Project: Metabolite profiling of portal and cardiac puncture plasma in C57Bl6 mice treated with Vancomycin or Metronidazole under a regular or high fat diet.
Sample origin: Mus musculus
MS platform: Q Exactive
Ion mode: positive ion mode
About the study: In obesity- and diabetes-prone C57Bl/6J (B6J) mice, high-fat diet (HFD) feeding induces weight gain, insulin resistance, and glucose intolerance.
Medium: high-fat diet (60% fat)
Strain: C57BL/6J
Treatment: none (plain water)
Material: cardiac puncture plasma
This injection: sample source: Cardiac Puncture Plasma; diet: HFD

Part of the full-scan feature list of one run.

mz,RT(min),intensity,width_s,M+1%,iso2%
75.099,8.80,5.8e5,14,-,-
102.033,8.82,3.5e5,2,-,-
280.991,8.82,2.4e5,6,-,-
132.137,8.83,1.7e5,4,8,-
217.103,8.83,1.7e5,12,-,-
221.168,8.84,3.4e5,3,30,-
428.279,8.84,2.4e5,4,49,-
208.038,8.85,1.5e6,14,8,-
239.965,8.85,2.1e5,6,-,-
193.973,8.85,6.9e5,14,-,-
185.022,8.86,1.7e6,14,-,-
257.975,8.86,2.4e5,8,-,-
126.989,8.86,5.9e5,12,-,-
296.968,8.86,3.8e5,4,-,-
102.033,8.87,9.7e5,8,-,-
255.942,8.87,6.6e5,7,-,-
171.004,8.87,3.5e5,12,-,-
239.147,8.87,2.5e5,32,-,-
122.546,8.88,7.6e5,7,-,-
171.185,8.88,7.1e5,124,-,-
90.525,8.88,3.3e5,6,-,-
152.946,8.88,9.0e5,11,-,-
273.953,8.88,5.6e5,10,-,-
282.903,8.88,1.8e5,4,-,-
232.926,8.88,3.9e5,6,-,-
584.854,8.88,2.4e5,5,-,-
185.097,8.89,3.1e5,1,-,-
125.020,8.89,2.3e5,3,-,-
167.009,8.89,2.2e5,3,-,-
170.957,8.89,2.5e5,7,-,-
163.109,8.90,2.6e6,4,7,-
111.038,8.90,1.3e6,8,-,-
200.067,8.90,7.2e5,4,-,-
345.197,8.90,5.1e5,2,-,-
160.151,8.90,2.2e5,3,-,-
323.215,8.91,1.0e6,2,12,-
214.916,8.91,4.4e5,6,-,-
99.530,8.91,3.9e5,9,-,-
118.064,8.91,2.6e5,28,-,-
640.613,8.91,2.0e5,2,-,-
248.147,8.91,1.6e6,5,16,-
103.038,8.91,2.3e5,2,-,-
129.978,8.92,4.8e5,10,-,-
628.377,8.92,1.3e6,9,30,-
141.065,8.92,9.1e5,6,-,-
176.127,8.92,1.8e5,6,-,-
84.959,8.93,2.6e6,1,-,-
628.879,8.93,9.1e5,9,-,-
232.118,8.94,1.7e5,9,-,-
142.025,8.94,2.4e5,8,-,-
100.075,8.94,2.0e5,8,-,-
145.169,8.95,2.6e5,39,-,-
243.181,8.96,9.4e5,3,22,-
140.999,8.96,4.0e5,22,-,-
176.164,8.96,4.9e5,4,-,-
217.103,8.97,1.8e5,9,-,-
144.981,8.97,5.4e5,51,-,-
104.106,8.98,4.2e5,6,5,-
173.077,8.98,3.7e5,11,-,-
309.135,8.98,1.8e5,4,32,-
341.288,8.98,6.3e5,4,-,-
315.248,9.00,2.0e5,3,17,-
606.365,9.00,3.9e5,7,-,-
146.979,9.00,3.0e5,8,-,-
245.074,9.00,2.6e5,7,-,-
139.097,9.02,1.7e5,4,-,-
81.017,9.02,2.4e5,10,-,-
100.111,9.02,2.1e5,10,-,-
650.892,9.03,7.2e5,8,-,-
102.033,9.04,7.9e5,2,-,-
90.525,9.04,1.8e5,5,-,-
650.390,9.05,1.2e6,6,29,-
259.150,9.06,2.2e5,3,-,-
156.041,9.07,1.7e6,7,-,-
330.145,9.07,2.0e5,2,-,-
126.054,9.07,2.6e5,76,-,-
202.038,9.07,1.8e5,2,-,-
141.958,9.08,4.6e5,3,-,-
273.119,9.08,7.6e5,3,-,-
606.867,9.08,3.0e5,9,-,-
491.301,9.08,2.5e5,2,-,-
294.211,9.10,9.3e5,3,9,-
258.142,9.10,2.0e5,4,-,-
141.071,9.10,3.8e5,6,-,-
673.405,9.10,2.3e5,2,-,-
100.075,9.14,2.3e5,50,-,-
159.123,9.15,2.3e6,4,7,-
141.113,9.15,4.7e5,4,-,-
672.905,9.15,5.9e5,7,45,-
141.958,9.17,8.9e5,1,-,-
159.968,9.17,3.4e5,1,-,-
182.984,9.17,1.7e6,1,-,-
672.403,9.17,8.8e5,8,-,-
146.979,9.17,3.3e5,10,-,-
278.216,9.18,5.5e5,5,-,-
245.074,9.18,2.7e5,187,-,-
157.169,9.19,2.0e6,3,9,-
243.181,9.20,2.4e5,5,40,-
208.038,9.21,5.3e5,11,-,-
229.117,9.21,2.3e5,6,15,-
